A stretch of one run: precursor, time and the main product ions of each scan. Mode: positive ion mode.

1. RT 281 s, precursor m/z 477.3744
         m/e    Abundance
=========================
    144.1045           24
    150.9502           25
    162.9411           22
    171.9883           22
    218.1248           29
    241.8840           26
    250.1753          100
    288.0315           22
    300.1061           25
    475.2888           25

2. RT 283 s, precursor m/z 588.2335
         m/e    Abundance
=========================
    107.9842           32
    160.1035           30
    188.0890           68
    202.1329           50
    216.9511           33
    217.1097          100
    266.0916           54
    357.8946           38
    364.1556           45
    418.8385           31

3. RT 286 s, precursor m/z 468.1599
         m/e    Abundance
=========================
    101.0567           51
    122.0987           53
    160.0354           56
    174.0647           69
    191.0061           57
    196.0897          100
    214.0643           57
    217.1136           59
    259.0774           54
    281.0790           70

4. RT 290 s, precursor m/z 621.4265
         m/e    Abundance
=========================
     97.0732           56
    167.1088           56
    171.0876          100
    176.0766           56
    227.0878           91
    245.0084           63
    320.1203           57
    396.4814           55
    453.8112           68
    541.1474           56

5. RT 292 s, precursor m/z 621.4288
         m/e    Abundance
=========================
    118.0596           40
    145.0764           41
    171.0935           40
    185.1216           41
    197.0970           37
    211.0956           35
    227.0976          100
    228.1044           47
    347.1399           35
    360.7162           39

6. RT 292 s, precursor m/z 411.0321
         m/e    Abundance
=========================
     64.0910            9
     79.8956           11
    115.0624            9
    126.0156           11
    129.0686           18
    130.0774           39
    165.0466          100
    167.0401           20
    190.9463           12
    341.2468            9

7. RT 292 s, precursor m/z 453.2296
         m/e    Abundance
=========================
    145.0764           35
    159.0920           60
    202.1331          100
    240.1139           31
    246.1468           32
    261.1500           31
    263.8370           39
    265.8906           31
    266.0912           31
    342.2365           39

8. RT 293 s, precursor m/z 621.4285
         m/e    Abundance
=========================
     93.0949           16
    171.0919           18
    227.0960          100
    241.1173           16
    349.8038           19
    386.1467           16
    401.2178           28
    458.6703           17
    498.7546           16
    545.7081           17

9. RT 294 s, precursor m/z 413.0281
         m/e    Abundance
=========================
    125.0158           29
    127.0107           22
    128.0607           38
    129.0696           79
    130.0768           40
    165.0488          100
    166.0511           23
    167.0444           38
    198.9343           22
    229.1246           23

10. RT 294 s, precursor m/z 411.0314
         m/e    Abundance
=========================
    115.0564           26
    123.1543           24
    128.0649           41
    129.0691           67
    130.0778           83
    152.0258           30
    165.0489          100
    167.0426           25
    353.8693           23
    363.1129           24

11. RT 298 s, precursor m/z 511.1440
         m/e    Abundance
=========================
    121.0274           44
    151.0408           48
    245.0825           63
    267.0630          100
    268.0657           35
    283.0266           34
    284.0321           23
    301.0391           45
    302.0453           29
    407.0594           24

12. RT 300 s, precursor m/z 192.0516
         m/e    Abundance
=========================
     94.9824           56
    107.0040           52
    115.0536           51
    117.0024           53
    121.0271          100
    128.9255           57
    151.0399           95
    152.0381           57
    178.0390           68
    181.0177           76

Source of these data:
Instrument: maXis
Study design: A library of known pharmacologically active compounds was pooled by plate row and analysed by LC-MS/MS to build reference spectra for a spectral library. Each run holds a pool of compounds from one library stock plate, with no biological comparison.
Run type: standard
Dose: 10 µM
Extract: methanol
Data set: NIH Pharmacologically Active Library
Accession: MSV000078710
